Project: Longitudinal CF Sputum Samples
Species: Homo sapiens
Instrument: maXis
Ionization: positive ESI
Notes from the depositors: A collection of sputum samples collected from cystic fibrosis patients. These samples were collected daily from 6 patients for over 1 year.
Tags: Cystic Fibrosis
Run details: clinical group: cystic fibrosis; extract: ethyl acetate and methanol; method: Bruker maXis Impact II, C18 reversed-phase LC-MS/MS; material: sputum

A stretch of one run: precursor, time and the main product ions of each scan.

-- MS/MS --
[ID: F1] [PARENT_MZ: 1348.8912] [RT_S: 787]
MZ        Abundance
-------------------
663.4544  8
664.4539  4
665.4618  6
685.4341  100
686.4385  54
687.4372  9
1348.8855 18

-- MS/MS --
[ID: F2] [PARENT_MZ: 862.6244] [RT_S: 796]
MZ        Abundance
-------------------
184.0718  73
252.2726  12
264.2666  76
502.4994  26
520.5091  100
521.5141  22
522.5173  17
603.5263  31
844.6172  11
845.6110  11

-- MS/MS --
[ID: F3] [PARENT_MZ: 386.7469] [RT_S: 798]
MZ        Abundance
-------------------
107.0850  6
124.9983  8
184.0734  100
185.0737  6
236.2379  10
237.9887  7
255.9994  27
274.0145  11
279.1383  11
303.1471  7

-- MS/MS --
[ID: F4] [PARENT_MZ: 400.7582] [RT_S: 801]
MZ        Abundance
-------------------
184.0734  39
206.9518  20
251.1283  19
256.0013  26
312.0278  37
333.1612  23
335.1650  100
337.1906  25
347.1935  19
355.1961  81

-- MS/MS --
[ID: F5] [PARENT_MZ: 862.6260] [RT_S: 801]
MZ        Abundance
-------------------
184.0720  30
264.2668  100
490.4981  13
502.5013  23
520.5082  91
521.5045  31
603.5276  42
604.5382  19
605.5437  24
844.6146  25

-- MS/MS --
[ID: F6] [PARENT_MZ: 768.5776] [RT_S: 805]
MZ        Abundance
-------------------
184.0721  100
203.0696  3
605.5500  3
627.5341  22
628.5367  9
629.5452  9
630.5444  4
768.5886  20

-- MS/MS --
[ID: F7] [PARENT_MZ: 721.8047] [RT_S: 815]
MZ        Abundance
-------------------
173.1279  27
184.0735  100
217.0999  12
497.2429  24
610.3252  25
656.3327  12
678.8826  16
717.9530  12
718.5609  12
719.0593  12

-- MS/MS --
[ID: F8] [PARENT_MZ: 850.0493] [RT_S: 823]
MZ        Abundance
-------------------
212.1049  13
239.1399  9
580.8689  13
608.7977  9
625.8350  9
664.3532  10
720.0767  10
754.3740  12
807.9992  100
809.0059  16

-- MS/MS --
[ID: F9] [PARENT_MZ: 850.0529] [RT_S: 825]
MZ        Abundance
-------------------
464.1584  9
500.8919  8
544.7346  9
596.8568  7
598.9580  7
626.1053  10
669.3005  9
715.0444  8
808.0004  100
808.9990  14

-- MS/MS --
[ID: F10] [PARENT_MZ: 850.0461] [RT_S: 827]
MZ        Abundance
-------------------
135.0005  10
219.0987  9
520.8957  9
526.8016  9
602.9068  9
605.8023  9
689.7902  8
808.0082  100
808.9915  19
850.0558  21
